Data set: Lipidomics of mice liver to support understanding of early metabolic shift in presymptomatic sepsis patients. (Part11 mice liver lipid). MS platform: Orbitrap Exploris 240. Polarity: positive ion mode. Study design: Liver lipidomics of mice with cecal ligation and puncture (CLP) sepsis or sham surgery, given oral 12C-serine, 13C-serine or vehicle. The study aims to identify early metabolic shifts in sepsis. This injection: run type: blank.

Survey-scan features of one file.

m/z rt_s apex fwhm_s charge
821.107 799 3.9e5 5 -
774.127 799 3.9e5 7 3
790.363 799 3.9e5 3 -
852.626 799 3.7e5 10 -
822.607 799 3.7e5 7 2
761.117 799 3.7e5 7 3
756.338 799 3.5e5 5 3
784.243 799 3.5e5 10 3
881.398 799 3.4e5 5 -
764.343 799 3.0e5 7 -
809.929 799 2.9e5 4 -
762.784 799 2.9e5 7 -
856.254 799 2.9e5 4 -
802.970 799 2.7e5 4 -
819.271 799 2.5e5 7 -
829.276 799 2.4e5 4 -
610.540 800 1.1e6 4 1
857.633 800 5.6e5 10 -
792.027 800 5.2e5 5 -
879.648 800 4.9e5 7 -
772.680 800 4.9e5 9 -
801.469 800 4.6e5 9 -
626.514 800 4.6e5 3 -
605.585 800 4.3e5 3 -
768.566 800 4.3e5 12 -
815.851 800 4.2e5 3 -
808.720 800 4.2e5 10 -
974.126 800 4.1e5 5 -
793.472 800 4.1e5 7 -
787.132 800 3.9e5 6 -
856.632 800 3.8e5 13 -
814.937 800 3.6e5 5 -
748.217 800 3.5e5 11 3
875.649 800 3.5e5 18 -
951.111 800 3.5e5 7 -
1198.386 800 3.4e5 8 2
897.659 800 3.2e5 5 -
756.227 800 3.0e5 9 -
815.724 800 3.0e5 7 -
797.144 800 3.0e5 5 -
795.029 800 2.9e5 3 -
803.259 800 2.7e5 8 -
805.096 800 5.9e5 8 -
839.618 800 5.0e5 10 -
746.554 800 4.8e5 10 -
798.367 800 4.6e5 3 -
809.595 800 4.6e5 12 -
843.623 800 4.4e5 15 -
780.467 800 4.0e5 5 -
816.155 800 4.0e5 5 -
973.722 800 4.0e5 4 -
797.587 800 3.8e5 14 -
962.716 800 3.7e5 6 -
791.917 800 3.7e5 7 -
765.568 800 3.7e5 18 -
798.258 800 3.5e5 16 -
762.672 800 3.4e5 4 -
910.670 800 3.2e5 5 -
808.148 800 3.2e5 6 3
812.931 800 3.1e5 5 -
879.520 800 3.1e5 5 -
877.644 800 2.8e5 6 -
821.160 800 2.6e5 5 -
761.063 800 2.3e5 7 -
820.939 800 2.3e5 5 -
799.923 800 2.1e5 7 -
565.567 801 5.3e5 13 -
804.595 801 4.6e5 5 3
638.656 801 4.6e5 14 -
846.625 801 4.4e5 10 -
793.696 801 4.3e5 5 -
1213.148 801 3.8e5 5 -
827.607 801 3.8e5 14 -
782.023 801 3.5e5 7 -
791.805 801 3.5e5 5 -
809.486 801 3.2e5 5 3
759.450 801 3.1e5 6 -
800.036 801 2.8e5 5 -
794.923 801 2.7e5 7 -
785.360 801 2.4e5 4 -
1039.024 801 2.4e5 4 -
985.732 802 4.3e5 7 -
806.478 802 3.9e5 8 -
812.100 802 3.6e5 3 -
1212.896 802 3.4e5 7 -
885.026 802 3.3e5 5 -
775.686 802 3.2e5 4 -
985.933 802 3.2e5 6 -
883.151 802 3.0e5 4 -
757.781 802 2.9e5 5 -
1227.407 802 2.9e5 6 2
775.463 802 2.7e5 5 -
786.915 802 2.5e5 4 -
817.485 802 2.5e5 8 -
904.276 802 2.5e5 6 -
986.134 802 2.4e5 7 -
1213.649 802 2.3e5 3 -
824.278 802 4.8e5 6 -
997.141 802 4.4e5 4 -
788.468 802 3.9e5 6 -
824.450 802 3.2e5 5 -
1241.917 802 2.9e5 3 -
725.542 802 2.5e5 5 -
807.928 802 2.3e5 5 -
799.804 802 2.2e5 5 -
1008.747 803 5.0e5 4 -
1008.950 803 4.0e5 5 -
791.585 803 3.7e5 4 -
1020.557 803 3.2e5 5 -
843.796 803 3.2e5 5 -
1009.151 803 2.8e5 3 -
974.325 803 2.6e5 5 -
804.488 803 2.6e5 9 -
785.249 803 2.3e5 3 -
757.894 803 2.3e5 3 -
1242.169 803 2.3e5 7 2
1256.428 803 2.3e5 7 2
717.396 803 2.2e5 6 -
1020.760 804 3.5e5 6 -
1008.547 804 2.5e5 7 -
742.556 804 2.5e5 7 -
853.302 804 2.4e5 7 2
853.469 804 2.3e5 6 3
793.252 804 2.3e5 5 -
1020.958 804 2.2e5 4 -
1032.166 804 3.4e5 6 -
997.341 804 3.2e5 5 -
733.980 804 2.6e5 7 -
1043.976 804 2.6e5 7 -
725.831 804 2.4e5 5 -
742.271 804 2.1e5 5 -
1043.775 805 3.8e5 6 -
872.650 805 3.7e5 5 -
1031.965 805 3.6e5 5 -
1031.764 805 2.4e5 5 -
882.324 805 2.3e5 5 3
862.974 805 2.1e5 5 -
1043.575 806 3.8e5 6 -
1055.183 806 3.2e5 6 -
1066.792 806 3.1e5 6 -
1032.367 806 2.5e5 5 -
758.854 806 2.4e5 4 -
1285.700 806 2.3e5 5 -
1055.384 806 3.7e5 3 -
892.165 806 3.6e5 3 -
1066.992 806 3.0e5 4 -
1055.583 806 2.8e5 5 -
882.491 806 2.6e5 6 -
891.997 806 2.3e5 5 -
1078.800 807 2.8e5 5 -
767.145 807 2.3e5 5 -
750.850 807 2.1e5 5 -
1090.008 808 3.7e5 4 -
368.425 808 3.5e5 28 -
1090.208 808 2.7e5 4 -
1101.616 808 2.7e5 5 -
901.839 808 2.6e5 5 -
792.164 808 2.3e5 3 -
1102.017 808 2.2e5 5 -
1078.400 808 2.2e5 5 -
1101.817 808 3.2e5 4 -
1090.409 808 2.7e5 5 -
901.671 808 2.4e5 5 3
1113.625 808 2.4e5 3 -
800.597 808 2.1e5 4 -
775.437 808 2.1e5 4 -
338.342 809 3.5e5 31 -
1125.233 809 2.5e5 3 -
911.512 809 2.4e5 5 -
800.455 809 2.2e5 5 -
1113.425 810 2.5e5 6 -
1136.642 810 2.1e5 5 -
940.534 810 2.1e5 4 -
1124.631 810 2.1e5 4 1
940.366 810 2.3e5 4 -
1136.441 810 2.2e5 5 -
590.551 811 2.2e5 14 1
548.504 812 9.8e5 14 1
964.780 812 2.4e5 20 1
569.433 812 6.4e5 13 -
576.535 814 3.8e5 14 -
1146.326 816 1.1e6 4 1
758.222 819 8.0e5 5 1
746.326 826 9.0e5 4 1
730.352 826 3.0e5 4 1
950.801 832 2.5e5 5 1
698.255 833 5.0e5 7 1
1220.345 835 7.0e5 3 1
702.413 839 2.2e5 51 -
736.543 840 7.6e6 65 -
664.457 840 8.8e5 64 -
680.480 841 1.1e6 65 -
593.598 842 2.7e5 8 1
737.546 843 3.9e6 65 -
666.687 843 2.9e5 7 1
665.460 843 2.5e5 55 1
685.436 843 9.2e5 61 -
681.484 843 5.3e5 64 -
686.440 845 4.7e5 59 -
701.409 846 4.3e5 61 -
684.203 846 2.8e5 73 -
663.454 848 1.9e6 64 -
832.240 849 7.0e5 5 1
1295.365 852 5.3e5 3 1
1294.364 852 3.9e5 3 -
619.527 854 3.6e5 6 1
647.458 855 4.9e5 8 1
537.572 860 3.2e5 4 1
610.661 860 2.8e5 5 1
774.358 860 9.0e5 4 1
758.383 860 2.8e5 4 1
772.274 862 2.3e5 5 1
656.583 863 2.2e5 17 1
1369.384 867 3.7e5 4 1
1368.383 867 2.6e5 4 -
906.259 873 6.9e5 4 1
1443.403 880 2.3e5 4 1
647.559 885 2.9e5 5 1
802.389 890 6.2e5 4 1
565.603 890 6.0e5 4 1
638.692 890 5.8e5 4 1
980.278 893 8.0e5 4 1
772.684 895 1.4e7 7 1
699.595 895 1.3e7 6 1
721.577 895 1.1e7 7 1
737.546 895 3.0e6 22 1
744.653 895 2.5e6 5 1
753.546 895 4.7e5 5 1
786.700 895 4.4e5 4 1
757.648 895 4.2e5 9 -
800.716 895 4.1e5 10 1
684.614 895 3.0e5 14 -
758.670 896 2.3e6 6 1
732.617 896 9.6e5 5 1
788.678 896 5.5e5 6 1
202.078 897 1.0e6 11 1
278.893 897 2.5e5 238 -
288.922 900 6.8e5 313 -
1054.297 910 6.9e5 4 1
830.419 916 2.6e5 4 1
712.645 918 2.2e5 15 1
1128.316 924 5.3e5 4 1
1203.335 938 5.7e5 4 1
1202.334 938 4.1e5 5 -
1278.353 951 5.0e5 4 1
1276.353 951 4.1e5 4 1
726.643 953 2.9e5 9 -
727.644 953 2.5e5 8 -
756.690 953 6.3e6 10 1
728.659 953 2.1e6 9 1
721.553 953 2.0e6 9 1
705.583 954 7.4e6 10 1
700.628 954 6.8e6 10 1
742.675 954 2.2e6 10 1
683.600 954 1.1e6 10 1
741.653 954 4.2e5 8 -
1350.372 962 2.7e5 3 1
768.708 963 3.6e5 7 1
898.785 970 2.4e5 6 1
872.770 970 2.2e5 7 1
782.723 972 3.2e5 9 1
829.798 981 2.0e7 4 1
834.753 981 1.2e7 4 1
885.861 981 1.0e7 4 1
850.728 981 5.6e6 4 1
871.845 981 4.0e6 4 1
857.829 981 3.2e6 4 1
833.747 981 7.5e5 4 -
884.854 981 6.4e5 4 -
855.815 981 5.1e5 4 -
870.829 981 5.0e5 5 -
701.525 981 2.4e5 5 -
202.078 981 1.4e6 5 1
828.792 981 1.4e6 3 -
856.818 981 5.3e5 3 -
849.722 981 3.5e5 5 -
203.086 981 2.3e5 4 -
781.580 981 2.2e5 5 2
274.274 981 2.2e5 457 -
796.739 982 7.1e5 7 1
801.693 982 4.8e5 6 1
852.800 982 4.1e5 5 1
822.754 983 2.7e5 8 -
817.668 983 2.4e5 5 1
874.786 985 5.0e5 5 1
879.741 985 3.5e5 5 1
848.770 985 3.4e5 7 1
905.756 985 2.2e5 5 1
900.801 986 3.9e5 5 1
930.847 986 2.5e5 5 1
895.715 986 2.4e5 5 1
810.755 991 4.2e5 9 1
815.710 991 2.9e5 9 1
866.817 991 2.5e5 9 -
824.770 1000 9.2e5 5 1
845.700 1000 2.9e5 5 1
852.799 1000 2.6e5 5 1
866.818 1000 2.2e5 6 1
876.801 1001 6.3e5 5 1
829.725 1001 5.9e5 5 1
880.832 1001 5.2e5 5 1
850.786 1001 3.9e5 5 1
932.864 1001 3.0e5 5 1
906.847 1001 2.5e5 5 1
958.879 1001 2.3e5 5 1
902.817 1001 4.6e5 5 1
907.772 1001 3.2e5 5 1
881.757 1001 3.2e5 6 1
855.741 1001 2.3e5 6 1
838.785 1009 3.5e5 9 1
894.849 1009 3.3e5 5 1
773.688 1010 6.1e5 202 1
700.595 1010 2.5e5 280 -
1354.251 1010 6.9e5 5 1
548.504 1010 3.7e5 8 -
1333.322 1011 4.9e6 3 1
369.352 1011 4.9e6 3 1
1338.277 1011 4.1e6 5 1
675.678 1011 2.4e6 3 1
680.633 1011 1.1e6 4 1
1332.317 1011 5.7e5 3 -
696.607 1011 4.6e5 5 1
1337.263 1011 4.6e5 4 -
757.693 1011 3.2e5 6 -
1026.995 1011 3.1e5 3 1
703.709 1011 2.6e5 4 1
1316.295 1011 2.5e5 3 1
852.801 1017 5.5e5 5 1
908.864 1017 3.5e5 5 1
857.757 1017 3.5e5 5 1
878.816 1017 2.2e5 5 1
880.832 1032 4.7e5 4 1
885.788 1032 2.8e5 4 1
936.895 1032 2.2e5 5 1
908.864 1047 3.0e5 5 1
512.416 1131 2.1e5 460 -
723.535 1133 2.2e5 295 -
371.240 1137 7.2e5 247 -
338.342 1150 2.3e5 253 -
440.358 1165 2.1e5 458 -
228.105 1186 9.2e5 176 -
243.942 1224 2.6e5 205 -
294.939 1233 2.2e5 132 -
721.579 1240 4.0e5 298 -
245.100 1257 2.2e5 257 -
216.923 1258 5.4e5 231 -
304.300 1258 3.5e5 34 1
388.394 1259 2.6e6 315 1
360.363 1259 1.3e6 284 1
420.885 1259 3.1e5 46 -
488.873 1259 2.4e5 23 -
624.847 1259 2.2e5 7 -
556.860 1259 2.2e5 10 -
226.951 1260 1.9e6 9 1
272.944 1260 5.4e5 8 1
408.919 1260 3.8e5 7 1
295.957 1260 2.9e5 5 -
217.105 1260 2.5e5 101 -
476.907 1260 2.4e5 7 1
430.914 1261 1.1e6 7 1
566.889 1261 7.1e5 6 1
498.901 1261 6.9e5 7 1
362.926 1261 6.9e5 7 1
634.876 1261 5.7e5 6 1
702.864 1261 5.2e5 5 1
770.851 1261 3.8e5 5 1
242.925 1261 3.1e5 7 -
544.894 1261 2.4e5 7 1
612.882 1261 2.4e5 6 1
492.884 1262 3.3e5 6 -
838.839 1262 3.1e5 5 -
446.888 1262 2.4e5 6 -
696.846 1262 2.2e5 5 1
288.922 1262 8.3e5 11 -
424.897 1262 3.5e5 7 -
560.871 1262 2.7e5 6 -
628.859 1262 2.6e5 7 1
300.895 1263 2.2e5 7 -
513.843 1270 4.4e5 5 -
379.014 1270 2.6e5 3 -
